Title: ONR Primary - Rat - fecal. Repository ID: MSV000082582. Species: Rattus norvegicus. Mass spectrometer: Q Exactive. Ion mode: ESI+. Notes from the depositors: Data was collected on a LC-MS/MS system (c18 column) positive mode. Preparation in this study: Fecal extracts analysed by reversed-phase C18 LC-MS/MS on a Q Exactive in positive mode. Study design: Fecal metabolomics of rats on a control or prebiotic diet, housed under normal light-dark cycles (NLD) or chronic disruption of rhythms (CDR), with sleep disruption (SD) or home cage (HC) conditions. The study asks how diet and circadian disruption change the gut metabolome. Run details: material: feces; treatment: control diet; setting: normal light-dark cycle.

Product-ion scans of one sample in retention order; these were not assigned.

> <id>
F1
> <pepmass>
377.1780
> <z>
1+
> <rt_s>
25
Ion m/z | height
56.896 | 4
76.041 | 3
78.056 | 4
141.944 | 5
364.828 | 4
377.181 | 100

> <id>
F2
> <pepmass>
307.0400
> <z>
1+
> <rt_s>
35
Ion m/z | height
170.072 | 8
205.042 | 14
206.056 | 10
207.039 | 100
208.042 | 21
307.041 | 6

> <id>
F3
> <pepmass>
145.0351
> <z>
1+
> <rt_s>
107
Ion m/z | height
84.960 | 90
97.008 | 6
102.970 | 11
121.966 | 16
122.019 | 100

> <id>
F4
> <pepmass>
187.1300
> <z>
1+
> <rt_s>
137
Ion m/z | height
83.086 | 12
88.022 | 100
187.127 | 39

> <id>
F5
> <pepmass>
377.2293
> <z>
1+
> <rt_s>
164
Ion m/z | height
52.746 | 4
54.295 | 3
91.198 | 4
118.483 | 4
377.232 | 100

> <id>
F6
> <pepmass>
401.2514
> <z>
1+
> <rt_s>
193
Ion m/z | height
66.062 | 3
91.913 | 4
153.923 | 3
246.099 | 3
259.132 | 3
321.115 | 4
401.249 | 100

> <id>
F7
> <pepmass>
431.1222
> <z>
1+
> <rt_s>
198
Ion m/z | height
56.062 | 5
67.950 | 5
123.081 | 12
160.947 | 7
199.148 | 7
224.066 | 100
251.181 | 7
271.207 | 9
293.238 | 7
315.255 | 8
331.652 | 7
349.150 | 32
389.232 | 53
390.236 | 25

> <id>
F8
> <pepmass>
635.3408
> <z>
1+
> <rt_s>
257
Ion m/z | height
148.073 | 19
202.084 | 46
204.063 | 15
206.080 | 15
327.169 | 14
331.163 | 100
332.166 | 9

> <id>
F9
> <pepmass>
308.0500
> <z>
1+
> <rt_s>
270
Ion m/z | height
93.071 | 4
160.040 | 5
183.069 | 10
218.038 | 11
219.045 | 36
251.018 | 5
259.134 | 11
260.049 | 4
266.040 | 100
308.052 | 20

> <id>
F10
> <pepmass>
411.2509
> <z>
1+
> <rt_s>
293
Ion m/z | height
69.070 | 6
71.962 | 7
81.070 | 8
87.892 | 7
95.086 | 7
121.102 | 8
145.101 | 8
159.117 | 8
280.263 | 10
369.203 | 9
370.204 | 9
371.181 | 11
402.792 | 7
411.248 | 100

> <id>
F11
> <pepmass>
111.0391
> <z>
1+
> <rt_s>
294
Ion m/z | height
55.055 | 5
56.965 | 4
70.942 | 13
77.999 | 6
79.018 | 5
87.004 | 100
88.004 | 35
89.002 | 5
96.010 | 11
97.010 | 13

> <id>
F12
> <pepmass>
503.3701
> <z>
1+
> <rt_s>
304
Ion m/z | height
207.754 | 16
311.382 | 18
449.969 | 18
493.593 | 19
503.372 | 100
